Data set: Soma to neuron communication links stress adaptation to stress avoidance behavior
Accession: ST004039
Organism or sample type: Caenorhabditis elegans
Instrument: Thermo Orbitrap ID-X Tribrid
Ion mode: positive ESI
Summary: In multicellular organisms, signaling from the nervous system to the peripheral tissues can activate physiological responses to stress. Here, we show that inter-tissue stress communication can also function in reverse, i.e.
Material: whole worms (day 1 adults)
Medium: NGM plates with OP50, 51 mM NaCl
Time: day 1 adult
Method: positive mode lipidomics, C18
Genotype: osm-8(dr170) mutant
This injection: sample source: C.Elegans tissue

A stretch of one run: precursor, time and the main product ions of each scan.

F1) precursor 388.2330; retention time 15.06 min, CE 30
m/z abundance
59.0604 141
80.3383 124
88.1119 1000
96.2502 112
98.3907 139
121.7689 117
162.7337 133

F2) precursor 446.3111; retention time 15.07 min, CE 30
m/z abundance
59.0604 318
88.1120 1000
102.1275 217
115.0590 152

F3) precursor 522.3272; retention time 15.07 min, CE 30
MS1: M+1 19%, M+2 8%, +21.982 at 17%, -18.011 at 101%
m/z abundance
62.0830 680
86.9484 588
88.1119 1000
101.0450 577
102.1274 672
108.1108 562
127.1031 633
149.9226 576

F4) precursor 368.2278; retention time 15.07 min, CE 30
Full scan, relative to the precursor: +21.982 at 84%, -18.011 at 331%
m/z abundance
68.0246 865
79.9389 891
105.0529 767
166.2134 840
293.1029 815
362.3368 1000

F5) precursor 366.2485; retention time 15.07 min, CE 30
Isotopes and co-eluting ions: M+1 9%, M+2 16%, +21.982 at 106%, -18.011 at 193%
m/z abundance
69.0194 997
73.9708 1000
334.7745 929

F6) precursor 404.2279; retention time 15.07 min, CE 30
m/z abundance
59.0604 262
59.5758 217
61.1883 222
65.6391 180
69.4735 191
70.1604 221
74.4839 219
77.9150 214
88.1118 1000
205.4975 212

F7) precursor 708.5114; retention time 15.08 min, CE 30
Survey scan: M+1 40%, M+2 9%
m/z abundance
88.9399 44
271.7148 40
368.8670 38
439.2050 95
495.2666 744
496.2700 68
551.3295 1000
551.4319 81
552.3311 72
588.3889 49
607.3900 915
608.3948 120
663.4535 709
663.5865 66
664.4575 108

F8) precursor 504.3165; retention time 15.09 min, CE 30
m/z abundance
59.0602 367
88.1119 1000
91.6721 240
96.4594 241
185.7141 274

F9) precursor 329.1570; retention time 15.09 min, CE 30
m/z abundance
59.0605 655
64.0017 738
83.0134 673
88.1118 1000
150.0793 624

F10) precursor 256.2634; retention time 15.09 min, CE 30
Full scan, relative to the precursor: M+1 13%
m/z abundance
52.3467 129
63.6458 147
76.0352 163
92.5716 141
94.1342 132
108.4977 136
114.3951 145
195.2301 142
256.2633 1000

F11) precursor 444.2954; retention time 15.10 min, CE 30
m/z abundance
59.0602 805
88.1121 1000
98.9242 539
134.0683 623
203.2409 563
205.8825 602

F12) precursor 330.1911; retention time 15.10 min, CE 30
m/z abundance
55.9753 873
59.0604 901
74.8997 1000
106.0826 924
186.8782 985
196.1051 867

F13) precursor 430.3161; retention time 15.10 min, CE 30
m/z abundance
59.0605 391
74.0968 375
88.1119 1000
102.1276 692
123.0804 395
414.9800 315

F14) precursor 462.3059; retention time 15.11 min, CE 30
m/z abundance
59.0602 325
88.1119 1000
97.0643 367
99.0437 258
102.1277 483

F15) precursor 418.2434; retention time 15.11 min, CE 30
m/z abundance
74.0964 610
74.9953 277
88.1120 1000
174.0536 260

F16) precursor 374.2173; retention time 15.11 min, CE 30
m/z abundance
55.0053 303
74.0963 410
84.1052 298
88.1120 1000

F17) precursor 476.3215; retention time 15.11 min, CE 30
m/z abundance
59.0606 525
74.0961 405
88.1118 1000
187.7870 389

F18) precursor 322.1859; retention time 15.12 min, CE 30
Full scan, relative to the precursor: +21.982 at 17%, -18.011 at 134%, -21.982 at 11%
m/z abundance
67.8390 1000
110.5952 983
151.9893 830
212.7859 961
280.1308 878

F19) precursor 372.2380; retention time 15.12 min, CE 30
m/z abundance
59.0605 312
88.1117 1000
100.8702 187
286.9149 164

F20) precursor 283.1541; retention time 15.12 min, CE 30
m/z abundance
63.5901 880
74.2268 978
120.5671 982
141.9893 778
147.1936 1000

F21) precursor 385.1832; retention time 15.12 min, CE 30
m/z abundance
59.0753 490
61.0352 402
74.9213 397
80.0896 454
88.1114 978
97.0645 1000
109.0649 832

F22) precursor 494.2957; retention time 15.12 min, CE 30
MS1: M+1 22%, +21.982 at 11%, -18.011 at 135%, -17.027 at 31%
m/z abundance
59.0603 1000
102.1275 810
288.2666 659

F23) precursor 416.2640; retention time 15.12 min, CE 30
m/z abundance
88.1120 1000
109.8685 199
250.0862 270
361.8008 220
391.7076 209

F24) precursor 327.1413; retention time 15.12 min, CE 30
m/z abundance
69.8998 915
144.1707 1000
158.0863 884
196.9208 883
262.9416 907
295.0223 912

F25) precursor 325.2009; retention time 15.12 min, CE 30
m/z abundance
50.1512 1000
102.0595 839
158.0611 962
278.6781 875

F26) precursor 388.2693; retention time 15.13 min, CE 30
m/z abundance
53.1832 159
85.3923 167
88.1119 1000
123.0798 192
129.2843 158
132.5334 187
204.5117 162

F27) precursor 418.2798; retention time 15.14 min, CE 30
m/z abundance
59.0279 334
59.0604 528
70.0114 269
74.0964 406
88.1119 1000
202.0823 286

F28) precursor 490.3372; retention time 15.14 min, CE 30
m/z abundance
59.0604 287
88.1120 1000
97.3368 223
101.7245 265
111.6990 223
221.7260 225
248.1124 267

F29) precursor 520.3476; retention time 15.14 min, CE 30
m/z abundance
88.1121 1000
102.1275 542
121.1011 354
123.0805 471
175.8366 342
196.0624 400
458.9106 344
478.0796 362

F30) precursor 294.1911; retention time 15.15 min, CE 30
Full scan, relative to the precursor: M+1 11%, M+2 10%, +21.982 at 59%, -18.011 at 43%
m/z abundance
52.5321 1000
127.6351 926
134.8236 974
157.4280 996

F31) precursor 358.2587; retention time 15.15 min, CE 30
m/z abundance
61.2274 194
83.3592 273
88.1117 1000
102.1271 323
193.9836 221
217.5880 251

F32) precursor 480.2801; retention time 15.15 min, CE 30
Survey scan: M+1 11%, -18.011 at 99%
m/z abundance
53.7014 256
62.0030 291
64.4204 254
68.6888 263
71.1863 267
72.5348 258
83.2915 336
88.1120 1000
142.2002 297
454.6577 300

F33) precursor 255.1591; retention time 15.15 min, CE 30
m/z abundance
56.9193 1000
66.2264 929
68.3862 885
84.8068 874
94.7120 961
157.7504 948
243.0805 944

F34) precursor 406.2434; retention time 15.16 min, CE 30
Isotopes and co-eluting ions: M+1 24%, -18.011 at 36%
m/z abundance
88.1122 1000
91.9052 431
97.0646 398
109.0645 458

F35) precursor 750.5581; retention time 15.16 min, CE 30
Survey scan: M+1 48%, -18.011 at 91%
m/z abundance
88.1119 1000
89.1154 35
190.1667 23
312.6692 25
315.0255 23
345.9975 22
574.5976 22

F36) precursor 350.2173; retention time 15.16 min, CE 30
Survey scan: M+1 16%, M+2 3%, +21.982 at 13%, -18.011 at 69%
m/z abundance
54.9148 903
59.0607 1000
83.8695 789
167.9010 786

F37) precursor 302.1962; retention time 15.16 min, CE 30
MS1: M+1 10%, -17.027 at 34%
m/z abundance
68.0866 1000

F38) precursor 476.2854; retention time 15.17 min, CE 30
m/z abundance
51.1305 460
59.0603 867
70.9973 562
76.4635 452
77.1911 369
88.1121 1000
100.2756 419
102.8291 467
103.6557 500
400.5929 379

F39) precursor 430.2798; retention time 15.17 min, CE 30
m/z abundance
88.1119 1000
98.0900 236
101.0467 252
102.1273 301

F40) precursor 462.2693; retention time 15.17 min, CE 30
m/z abundance
88.1119 1000
97.0648 369
102.1277 865
406.3925 256
454.0221 252

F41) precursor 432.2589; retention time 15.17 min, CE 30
m/z abundance
55.2114 187
59.0603 216
72.3096 170
74.0964 174
86.4689 144
88.1117 1000
115.5211 152
260.5695 156

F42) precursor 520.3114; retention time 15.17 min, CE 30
m/z abundance
59.0602 422
88.1120 1000
97.0648 293
102.1280 503
130.8552 277
130.8686 312
263.7938 263
269.8962 296
417.3175 285

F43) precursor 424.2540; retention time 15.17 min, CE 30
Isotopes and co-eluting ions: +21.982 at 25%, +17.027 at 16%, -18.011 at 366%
m/z abundance
89.0591 625
133.0857 1000
139.0127 647
213.1821 693
239.1487 817
275.2521 673

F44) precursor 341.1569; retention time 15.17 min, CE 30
m/z abundance
142.4395 730
202.5838 662
206.9951 767
286.1056 597
341.1532 1000

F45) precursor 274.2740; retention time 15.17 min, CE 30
m/z abundance
50.6151 192
77.1862 197
98.8992 220
239.1264 498
274.2746 1000

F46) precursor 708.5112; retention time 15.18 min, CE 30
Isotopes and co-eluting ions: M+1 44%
m/z abundance
91.1285 41
439.2040 118
465.3744 46
487.3221 46
495.2654 982
496.2681 70
551.3286 1000
552.3323 85
607.3903 746
608.3890 80
663.4542 431
664.4591 65

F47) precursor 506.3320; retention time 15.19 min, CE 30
m/z abundance
59.0604 471
88.1119 1000
123.8772 321
194.0150 288
196.1617 292

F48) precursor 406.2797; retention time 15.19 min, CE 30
m/z abundance
88.1121 1000
97.0648 433
129.1611 311
203.0285 350
386.9474 310

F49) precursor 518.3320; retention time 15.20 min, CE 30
m/z abundance
65.0597 314
88.1121 1000
113.0601 333
163.7965 346
346.3318 329

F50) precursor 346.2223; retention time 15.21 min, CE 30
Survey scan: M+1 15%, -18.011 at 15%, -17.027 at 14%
m/z abundance
75.9802 1000
142.0049 882
155.1947 866
211.0466 978

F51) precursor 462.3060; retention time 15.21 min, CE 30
m/z abundance
59.0606 384
88.1120 1000
97.0646 355
102.1277 862
260.1145 289

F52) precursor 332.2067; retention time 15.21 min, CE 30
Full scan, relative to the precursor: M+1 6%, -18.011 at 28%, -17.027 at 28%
m/z abundance
50.1502 743
52.7533 889
66.4191 863
113.7766 786
117.2611 782
126.2425 727
129.8032 667
169.0865 1000
174.3931 747
282.5816 826
306.0259 722

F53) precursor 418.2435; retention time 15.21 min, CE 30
m/z abundance
59.0603 461
88.1122 1000
102.1274 288
297.9875 344
314.1133 358

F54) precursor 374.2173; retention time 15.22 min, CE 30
m/z abundance
59.0603 384
88.1119 1000
88.8784 383
102.1274 350

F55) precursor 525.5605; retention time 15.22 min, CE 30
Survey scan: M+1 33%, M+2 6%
m/z abundance
59.0603 452
67.0133 327
89.0594 1000
97.1002 330
133.0859 1000
163.7994 298
177.1126 343
245.0726 279

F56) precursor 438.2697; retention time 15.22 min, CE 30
m/z abundance
90.9626 810
133.0854 1000
179.1026 854
283.9398 949

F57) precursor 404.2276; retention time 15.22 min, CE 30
m/z abundance
59.4001 281
87.5626 316
88.1121 1000
278.1528 295
392.7610 297

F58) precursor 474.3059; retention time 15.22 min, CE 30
m/z abundance
54.3757 285
59.0603 709
65.9388 302
88.1121 1000
93.7147 276
95.3717 300
122.7573 278
129.6715 268

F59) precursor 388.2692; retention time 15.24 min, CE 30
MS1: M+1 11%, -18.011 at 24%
m/z abundance
68.3952 161
83.9539 190
88.1118 1000
173.7162 172
248.8511 180

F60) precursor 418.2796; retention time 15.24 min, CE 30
m/z abundance
59.0602 889
74.0964 644
79.8823 366
88.1114 1000
102.1281 519

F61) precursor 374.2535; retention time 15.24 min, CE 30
m/z abundance
59.0601 600
66.9321 387
74.0962 444
88.1119 1000
121.8879 468
129.0292 431
188.9167 392

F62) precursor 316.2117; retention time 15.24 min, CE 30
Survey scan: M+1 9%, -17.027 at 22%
m/z abundance
88.1117 1000
90.1097 576
102.0913 673
316.2137 773

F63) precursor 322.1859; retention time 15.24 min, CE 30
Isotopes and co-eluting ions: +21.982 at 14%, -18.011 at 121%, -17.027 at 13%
m/z abundance
101.5045 898
107.3684 872
109.8766 893
143.7252 975
233.5034 1000
280.7839 886
